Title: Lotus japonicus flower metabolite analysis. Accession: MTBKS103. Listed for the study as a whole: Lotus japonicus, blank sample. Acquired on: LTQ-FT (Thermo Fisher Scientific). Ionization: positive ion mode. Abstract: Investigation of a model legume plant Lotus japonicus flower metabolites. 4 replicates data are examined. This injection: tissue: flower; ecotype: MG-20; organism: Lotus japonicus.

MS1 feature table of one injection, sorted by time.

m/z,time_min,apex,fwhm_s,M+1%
1067.198,27.86,7.1e3,4,-
271.187,27.86,6.4e3,8,-
912.216,27.88,1.3e4,6,90
449.107,27.88,1.3e4,10,-
773.108,27.88,5.5e3,21,-
774.262,27.88,4.8e3,4,-
773.054,27.88,4.6e3,20,-
773.041,27.88,4.0e3,4,88
773.401,27.88,3.5e3,7,-
775.195,27.90,1.8e4,19,29
773.158,27.90,1.2e4,15,37
773.268,27.90,1.1e4,17,-
773.143,27.90,8.8e3,17,51
773.283,27.90,7.3e3,20,-
796.173,27.90,6.6e3,20,-
773.121,27.90,6.4e3,19,-
773.357,27.90,5.4e3,18,-
773.319,27.90,5.1e3,13,-
773.080,27.90,4.9e3,7,-
773.037,27.90,4.8e3,14,73
773.325,27.91,6.1e3,16,-
773.092,27.91,5.5e3,17,-
773.031,27.91,4.6e3,6,76
773.003,27.91,4.1e3,7,121
772.679,27.91,3.5e3,7,-
772.955,27.93,5.0e3,17,152
772.906,27.93,4.0e3,5,-
773.086,27.94,6.9e3,15,-
953.393,27.94,5.1e3,7,-
795.170,27.96,1.4e4,22,-
284.206,27.96,4.9e3,7,-
777.225,27.98,6.7e3,17,-
447.110,27.98,6.5e3,13,-
775.254,27.99,3.0e3,9,-
773.115,28.01,6.0e3,20,-
1176.342,28.01,5.9e3,7,-
773.008,28.01,4.5e3,11,-
773.416,28.01,2.9e3,16,-
772.725,28.02,1.0e4,9,52
773.150,28.02,1.0e4,17,-
792.162,28.02,5.6e3,21,73
857.136,28.02,3.9e3,11,-
773.020,28.02,3.6e3,16,-
773.429,28.02,3.3e3,11,-
774.350,28.02,3.2e3,11,-
774.093,28.02,2.7e3,11,-
611.161,28.05,9.8e3,12,-
817.177,28.05,6.8e3,8,-
772.989,28.05,3.5e3,12,-
818.271,28.07,1.3e4,21,46
1179.796,28.07,1.2e4,16,74
449.108,28.07,1.1e4,9,-
426.597,28.07,1.0e4,16,-
774.162,28.07,5.3e3,4,-
773.457,28.07,4.0e3,13,-
772.862,28.07,3.3e3,9,141
515.152,28.09,5.9e3,8,-
595.166,28.09,3.8e3,14,-
773.007,28.09,3.2e3,6,176
772.942,28.09,3.0e3,8,-
919.270,28.10,1.4e4,10,45
1228.413,28.10,7.8e3,8,-
773.390,28.10,3.7e3,20,-
811.169,28.10,3.3e3,9,-
858.168,28.12,9.0e3,16,-
338.181,28.12,4.9e3,8,-
456.208,28.15,1.4e4,9,-
423.179,28.17,8.7e3,8,-
291.086,28.17,4.1e3,6,-
266.232,28.18,1.1e4,12,-
295.266,28.18,4.1e3,5,-
627.155,28.20,5.3e3,7,-
372.259,28.20,3.5e3,14,-
249.206,28.22,1.4e4,36,-
294.264,28.23,1.9e4,19,-
579.170,28.23,4.6e3,10,-
344.134,28.23,4.5e3,8,-
271.188,28.23,4.1e3,12,-
753.165,28.25,4.6e3,13,-
406.200,28.30,4.1e3,8,-
416.285,28.30,3.1e3,16,-
409.183,28.32,1.0e4,9,-
411.162,28.32,6.2e3,10,-
902.256,28.33,1.1e4,8,41
753.328,28.35,1.0e4,6,-
404.221,28.35,6.8e3,10,-
252.216,28.35,4.9e3,23,-
224.185,28.35,3.4e3,8,-
790.422,28.36,8.0e3,6,-
756.304,28.38,1.7e4,7,37
294.264,28.38,1.4e4,11,23
436.342,28.41,3.8e3,7,-
695.250,28.43,8.8e3,8,-
391.284,28.43,4.7e3,13,-
365.138,28.43,3.2e3,10,-
739.214,28.44,2.0e4,8,-
1096.291,28.44,1.5e4,8,-
266.232,28.44,1.3e4,30,-
1061.345,28.44,1.3e4,6,-
374.144,28.44,9.5e3,9,-
721.266,28.46,1.8e4,8,-
887.783,28.46,1.3e4,6,115
321.117,28.46,8.4e3,4,-
370.105,28.47,1.3e4,11,-
420.180,28.47,1.1e4,38,-
367.102,28.47,9.5e3,6,-
393.180,28.47,4.9e3,11,-
348.124,28.49,7.4e3,10,-
432.081,28.49,5.5e3,18,-
740.218,28.49,5.4e3,7,-
365.114,28.49,3.5e3,9,-
767.302,28.51,4.5e3,8,-
975.308,28.54,2.0e4,7,73
300.201,28.54,7.5e3,26,-
344.228,28.54,5.8e3,18,-
516.265,28.54,4.7e3,5,-
958.282,28.55,1.1e4,6,-
284.206,28.55,5.1e3,32,-
1221.315,28.57,1.8e4,6,57
1243.296,28.57,1.1e4,7,69
996.227,28.57,6.6e3,6,-
757.218,28.57,6.2e3,5,-
328.233,28.57,5.7e3,23,-
1239.342,28.57,4.5e3,5,-
924.237,28.59,1.2e4,6,-
880.349,28.59,1.1e4,6,-
919.283,28.59,1.1e4,8,-
695.113,28.60,8.2e3,5,-
249.205,28.62,1.2e4,19,19
902.224,28.62,2.9e3,6,-
889.260,28.65,7.0e3,11,-
252.216,28.65,4.2e3,11,-
362.181,28.65,3.6e3,8,-
271.187,28.65,3.2e3,8,-
295.267,28.67,3.2e3,17,-
327.201,28.67,3.1e3,31,-
603.239,28.67,3.0e3,8,-
411.198,28.72,2.4e3,5,-
890.264,28.74,3.7e3,11,-
406.243,28.76,9.1e3,8,-
411.162,28.76,4.5e3,8,-
300.201,28.77,3.7e3,16,-
406.200,28.77,3.2e3,9,-
271.188,28.79,3.7e3,13,-
1121.996,28.79,2.5e3,6,-
436.342,28.79,2.4e3,6,-
249.205,28.81,1.2e4,5,-
610.177,28.82,5.6e3,28,51
372.259,28.82,2.9e3,33,-
595.145,28.84,8.5e3,10,32
481.097,28.84,3.5e3,7,-
919.271,28.86,3.8e3,6,-
856.286,28.87,1.4e4,8,35
266.232,28.87,1.2e4,25,-
929.187,28.87,5.3e3,10,-
284.206,28.87,5.0e3,23,-
239.149,28.87,2.6e3,15,-
294.263,28.89,1.8e4,50,-
249.206,28.89,1.4e4,22,-
787.229,28.89,1.2e4,7,34
581.150,28.90,6.2e3,9,-
784.317,28.90,3.1e3,17,-
846.258,28.90,2.9e3,5,-
667.275,28.92,4.4e3,7,-
267.235,28.92,2.4e3,12,-
889.260,28.97,4.5e3,9,-
906.286,28.97,4.2e3,7,-
302.123,29.01,6.1e3,6,-
256.175,29.01,2.4e3,9,-
570.218,29.02,9.2e3,8,27
387.201,29.02,3.9e3,13,-
295.267,29.02,3.3e3,14,-
561.194,29.04,1.6e4,8,30
603.239,29.04,6.3e3,8,-
307.078,29.04,5.1e3,6,-
365.150,29.04,4.5e3,9,-
521.202,29.06,1.0e4,7,38
302.123,29.06,7.1e3,8,-
300.201,29.06,5.4e3,10,-
284.206,29.06,5.3e3,15,-
788.261,29.06,4.8e3,8,-
328.233,29.06,4.6e3,13,-
623.165,29.06,3.8e3,7,-
283.174,29.06,3.1e3,30,-
370.111,29.07,6.5e3,10,-
753.166,29.09,4.5e3,7,-
391.284,29.11,3.8e3,6,-
856.287,29.12,3.2e3,8,-
250.209,29.12,2.5e3,9,-
878.233,29.14,4.2e3,7,-
415.254,29.15,1.1e4,10,-
432.273,29.17,1.2e4,8,-
437.236,29.17,9.7e3,8,-
252.216,29.17,4.9e3,16,-
780.180,29.20,6.6e3,26,-
432.286,29.20,5.3e3,10,-
433.284,29.22,1.4e4,9,-
757.119,29.22,6.8e3,9,-
757.827,29.22,5.5e3,4,109
757.030,29.22,4.9e3,8,-
